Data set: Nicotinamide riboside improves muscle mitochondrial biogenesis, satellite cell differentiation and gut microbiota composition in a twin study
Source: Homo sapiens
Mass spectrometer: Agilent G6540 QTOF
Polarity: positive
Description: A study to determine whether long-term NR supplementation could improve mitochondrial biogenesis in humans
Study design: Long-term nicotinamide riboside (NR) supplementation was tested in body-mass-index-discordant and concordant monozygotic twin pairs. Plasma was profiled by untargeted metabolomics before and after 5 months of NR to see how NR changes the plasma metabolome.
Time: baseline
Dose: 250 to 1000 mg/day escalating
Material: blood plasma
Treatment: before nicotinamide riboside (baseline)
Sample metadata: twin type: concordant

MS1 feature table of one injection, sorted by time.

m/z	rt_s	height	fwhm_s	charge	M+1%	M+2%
559.516	281	7.0e2	2	-	-	-
497.422	281	6.0e2	6	-	-	-
243.284	282	5.6e2	5	-	-	-
1280.749	282	1.2e3	9	-	-	-
703.862	282	9.6e2	11	-	-	-
1383.733	282	7.4e2	10	-	-	-
561.391	282	5.2e2	6	-	-	-
1281.246	282	4.9e2	7	-	-	-
429.317	283	7.2e2	9	-	-	-
457.348	283	5.6e2	10	-	-	-
1180.771	283	4.5e2	9	-	-	-
575.408	283	3.8e2	6	-	-	-
304.101	283	1.6e3	4	-	-	-
443.334	283	1.2e3	7	-	-	-
975.810	283	9.2e2	9	-	-	-
531.385	283	6.9e2	7	-	-	-
385.290	283	6.1e2	7	-	-	-
487.361	284	8.5e2	5	-	-	-
413.321	284	7.8e2	12	-	-	-
77.072	284	6.8e2	4	-	-	-
704.867	284	5.2e2	11	-	-	-
736.854	285	7.0e2	7	-	-	-
159.968	285	9.6e2	6	-	-	-
473.343	285	6.1e2	4	-	-	-
432.915	285	5.5e2	9	-	-	-
1348.735	286	1.3e3	9	-	-	-
907.824	286	8.4e2	11	-	-	-
804.841	286	8.0e2	9	-	-	-
1043.296	286	6.6e2	7	-	-	-
1349.239	286	6.2e2	9	-	-	-
1383.230	286	5.8e2	9	-	-	-
1281.750	286	4.3e2	7	-	-	-
1077.791	286	4.2e2	9	-	-	-
1586.693	286	2.2e3	10	1	29	12
1518.706	286	2.1e3	10	-	-	-
140.068	286	2.0e3	11	-	-	-
1144.777	286	1.4e3	9	1	24	-
1552.699	286	8.5e2	9	-	-	-
1519.209	286	7.6e2	5	-	-	-
1485.216	286	5.5e2	10	-	-	-
1553.203	286	4.4e2	7	-	-	-
341.264	286	4.3e2	5	-	-	-
940.815	287	1.3e3	9	-	-	-
1212.763	287	1.2e3	9	-	-	-
1416.725	287	1.1e3	8	-	-	-
399.307	287	1.1e3	9	-	-	-
1484.711	287	1.0e3	7	-	-	-
1451.221	287	7.3e2	4	2	125	-
1008.802	288	1.1e3	10	1	43	-
1213.259	288	5.8e2	7	-	-	-
1349.731	288	4.9e2	7	-	-	-
1384.734	288	4.2e2	5	-	-	-
217.104	288	1.8e3	9	-	-	-
1076.788	288	1.5e3	10	-	-	-
355.281	288	9.8e2	10	-	-	-
1519.707	288	8.9e2	9	-	-	-
1043.796	288	8.9e2	10	-	-	-
1315.245	288	7.5e2	7	2	127	-
273.167	288	7.5e2	5	-	-	-
1145.278	288	6.3e2	9	-	-	-
1587.191	288	6.1e2	8	-	-	-
975.309	288	5.5e2	8	-	-	-
941.314	288	5.2e2	9	-	-	-
1247.759	289	8.8e2	11	-	-	-
1077.289	289	5.9e2	8	-	-	-
209.137	289	4.5e2	7	-	-	-
1037.781	289	4.1e2	4	-	-	-
1479.698	289	3.9e2	3	-	-	-
444.337	289	3.9e2	10	-	-	-
265.115	289	3.8e2	5	-	-	-
369.296	290	6.0e2	11	-	-	-
1152.760	290	5.3e2	6	-	-	-
261.130	290	4.1e2	6	-	-	-
482.404	290	2.4e3	46	-	-	-
1220.755	290	8.1e2	2	-	-	-
125.032	290	7.1e2	5	-	-	-
1304.716	290	6.9e2	7	-	-	-
1016.800	290	4.7e2	7	-	-	-
103.955	291	1.9e3	14	-	-	-
540.888	291	9.5e2	9	-	-	-
255.098	291	8.2e2	4	-	-	-
1100.754	291	6.9e2	7	-	-	-
239.149	291	6.4e2	15	-	-	-
964.782	291	5.7e2	12	-	-	-
1084.782	291	5.1e2	7	-	-	-
1288.741	291	5.0e2	6	-	-	-
203.063	291	4.9e2	6	-	-	-
880.816	291	4.4e2	7	-	-	-
896.793	291	8.8e2	10	-	-	-
499.899	291	8.8e2	6	-	-	-
828.806	291	8.6e2	12	-	-	-
138.055	291	7.5e2	6	-	-	-
1032.767	291	6.5e2	10	-	-	-
223.152	291	6.3e2	4	-	-	-
1168.739	291	6.2e2	5	-	-	-
1236.728	291	6.2e2	7	-	-	-
948.808	291	4.8e2	6	-	-	-
744.847	292	5.3e2	4	-	-	-
123.055	292	4.5e2	7	-	-	-
251.183	292	4.4e2	4	-	-	-
204.121	292	4.3e2	4	-	-	-
215.126	292	4.1e2	10	-	-	-
148.097	293	9.1e2	3	-	-	-
227.173	293	8.9e2	5	-	-	-
168.121	293	5.6e2	5	-	-	-
136.111	293	4.6e2	11	-	-	-
157.132	293	4.1e2	3	-	-	-
173.078	293	2.5e3	8	-	-	-
329.997	293	1.3e3	2	-	-	-
133.031	293	1.1e3	3	-	-	-
608.874	293	1.1e3	12	-	-	-
360.323	293	8.8e2	18	-	-	-
465.971	293	8.8e2	2	-	-	-
162.130	293	7.9e2	4	-	-	-
805.904	293	4.6e2	2	-	-	-
198.054	294	2.0e3	2	-	-	-
194.022	294	1.2e3	2	-	-	-
533.958	294	1.1e3	2	-	-	-
614.482	294	1.1e3	40	1	36	-
556.440	294	8.6e2	28	-	-	-
450.319	294	5.7e2	9	-	-	-
873.893	294	5.3e2	2	-	-	-
242.158	294	4.4e2	9	-	-	-
256.177	294	4.3e2	6	-	-	-
259.151	294	4.2e2	13	-	-	-
527.431	294	6.6e2	14	-	-	-
406.328	294	6.5e2	29	-	-	-
676.865	294	4.5e2	10	-	-	-
414.268	294	4.3e2	11	-	-	-
144.102	295	1.8e3	4	-	-	-
488.872	295	1.4e3	7	-	-	-
109.075	295	7.2e2	12	-	-	-
558.854	295	5.5e2	11	-	-	-
762.813	295	3.7e2	7	-	-	-
216.923	296	2.0e3	9	-	-	-
760.818	296	8.7e2	12	-	-	-
658.508	296	6.2e2	14	-	-	-
472.900	296	4.3e2	11	-	-	-
556.858	296	1.0e3	11	-	-	-
692.831	296	9.7e2	12	-	-	-
694.832	296	4.9e2	9	-	-	-
818.779	296	4.2e2	4	-	-	-
570.456	297	1.4e3	35	-	-	-
624.845	297	1.1e3	10	-	-	-
540.444	297	1.1e3	36	-	-	-
226.159	297	7.8e2	14	-	-	-
243.289	297	6.4e2	10	-	-	-
242.223	297	4.7e2	7	-	-	-
490.868	297	4.2e2	10	-	-	-
223.217	297	3.9e2	2	-	-	-
413.266	297	1.4e3	6	-	-	-
352.896	297	1.0e3	10	-	-	-
204.122	297	5.2e2	8	-	-	-
762.822	297	4.8e2	9	-	-	-
685.432	297	4.7e2	16	-	-	-
153.101	297	3.9e2	7	-	-	-
59.060	297	3.8e2	13	-	-	-
105.954	298	1.2e3	7	-	-	-
600.472	298	6.0e2	6	-	-	-
250.177	299	1.1e3	12	-	-	-
281.196	299	4.0e2	6	-	-	-
144.064	299	4.0e2	10	-	-	-
614.817	299	3.9e2	10	-	-	-
546.828	299	5.4e2	4	-	-	-
339.344	299	5.1e2	14	-	-	-
830.805	299	4.3e2	10	-	-	-
420.881	300	1.0e3	3	-	-	-
174.124	300	6.8e2	13	-	-	-
256.175	300	6.6e2	5	-	-	-
284.909	300	5.9e2	10	-	-	-
587.545	300	5.2e2	17	-	-	-
410.852	300	4.2e2	4	-	-	-
157.135	300	4.0e2	9	-	-	-
218.920	301	6.2e2	23	-	-	-
243.286	301	6.0e2	7	-	-	-
195.185	301	4.4e2	23	-	-	-
322.284	301	4.2e2	12	-	-	-
370.953	301	8.6e2	5	-	-	-
483.407	301	8.1e2	35	-	-	-
395.355	301	7.3e2	32	-	-	-
145.097	301	6.3e2	6	-	-	-
424.362	302	1.4e3	38	-	-	-
208.133	302	7.7e2	9	-	-	-
295.211	302	6.0e2	14	-	-	-
316.321	302	5.3e2	8	-	-	-
336.311	302	5.3e2	12	-	-	-
270.957	302	9.7e2	5	-	-	-
382.378	302	9.4e2	12	-	-	-
215.138	302	7.6e2	7	-	-	-
538.982	302	7.0e2	4	-	-	-
424.990	302	4.6e2	3	-	-	-
196.126	302	4.2e2	5	-	-	-
150.058	302	4.0e2	4	-	-	-
351.328	302	3.8e2	6	-	-	-
178.086	303	1.8e3	4	-	-	-
234.980	303	1.0e3	4	-	-	-
156.077	303	9.6e2	2	-	-	-
460.967	303	6.1e2	4	-	-	-
840.981	303	6.0e2	2	-	-	-
56.049	303	4.7e2	4	-	-	-
